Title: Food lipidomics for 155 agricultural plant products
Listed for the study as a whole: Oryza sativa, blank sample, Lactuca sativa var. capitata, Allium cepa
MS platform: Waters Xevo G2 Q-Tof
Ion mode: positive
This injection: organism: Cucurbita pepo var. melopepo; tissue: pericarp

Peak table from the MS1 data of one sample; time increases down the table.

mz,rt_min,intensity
209.086,10.58,3.2e2
190.960,10.59,9.4e2
690.503,10.59,7.0e2
171.151,10.59,3.6e2
716.528,10.59,2.5e2
392.283,10.59,4.8e2
129.107,10.59,3.1e2
167.037,10.60,8.3e2
962.810,10.60,3.2e2
207.161,10.60,3.5e2
778.523,10.60,3.2e2
188.960,10.60,1.1e3
712.489,10.60,9.5e2
987.898,10.60,2.6e2
688.487,10.61,9.4e2
756.531,10.61,3.9e2
199.170,10.61,2.5e2
871.565,10.61,6.4e2
975.901,10.61,2.7e2
697.469,10.62,2.5e2
534.417,10.62,2.5e2
129.103,10.62,4.3e2
156.111,10.62,3.4e2
1251.162,10.62,2.5e2
968.884,10.63,2.9e2
954.895,10.63,2.6e2
171.139,10.63,4.1e2
695.448,10.63,3.3e2
733.588,10.64,1.2e3
912.866,10.64,6.8e2
338.344,10.64,5.1e2
988.843,10.64,4.3e2
170.133,10.64,9.6e2
913.864,10.64,6.8e2
171.146,10.65,5.0e2
573.491,10.65,3.2e2
936.865,10.65,4.6e2
149.025,10.66,1.0e3
936.888,10.66,3.5e2
533.408,10.66,7.6e2
734.590,10.66,7.6e2
893.547,10.66,3.5e2
392.289,10.67,5.6e2
871.560,10.67,3.8e2
536.440,10.67,2.8e2
894.519,10.67,2.7e2
409.379,10.67,3.9e2
690.514,10.68,6.4e2
207.163,10.68,3.8e2
1127.106,10.69,4.5e2
715.500,10.69,3.9e2
199.003,10.69,3.9e2
199.173,10.69,2.8e2
1217.953,10.69,2.5e2
279.166,10.69,5.0e2
690.494,10.69,4.7e2
980.871,10.69,4.3e2
693.441,10.69,3.7e2
392.298,10.69,2.8e2
170.130,10.69,1.1e3
1216.925,10.69,5.2e2
327.079,10.69,3.7e2
872.568,10.69,3.3e2
392.279,10.70,2.7e2
688.498,10.71,1.2e3
1128.066,10.71,8.1e2
756.551,10.71,5.9e2
712.452,10.71,5.5e2
1218.947,10.71,4.7e2
207.168,10.71,4.2e2
573.480,10.71,3.8e2
936.903,10.71,3.3e2
762.626,10.71,8.6e2
1127.047,10.71,5.8e2
893.543,10.71,4.6e2
712.500,10.71,4.0e2
840.805,10.71,2.6e2
710.475,10.72,7.3e2
714.508,10.72,4.1e2
872.593,10.72,3.8e2
695.460,10.72,3.7e2
199.176,10.72,3.2e2
799.768,10.72,9.6e2
1020.880,10.72,4.9e2
198.161,10.72,2.7e2
735.604,10.72,2.5e2
427.378,10.72,3.2e2
131.032,10.72,2.9e2
1215.929,10.73,5.8e2
1127.076,10.73,5.3e2
129.102,10.73,4.9e2
1019.899,10.73,4.5e2
690.517,10.73,4.2e2
711.483,10.73,3.3e2
690.502,10.74,6.1e2
734.577,10.74,5.9e2
688.476,10.74,5.5e2
1021.888,10.74,3.5e2
207.161,10.74,2.6e2
839.804,10.74,4.6e2
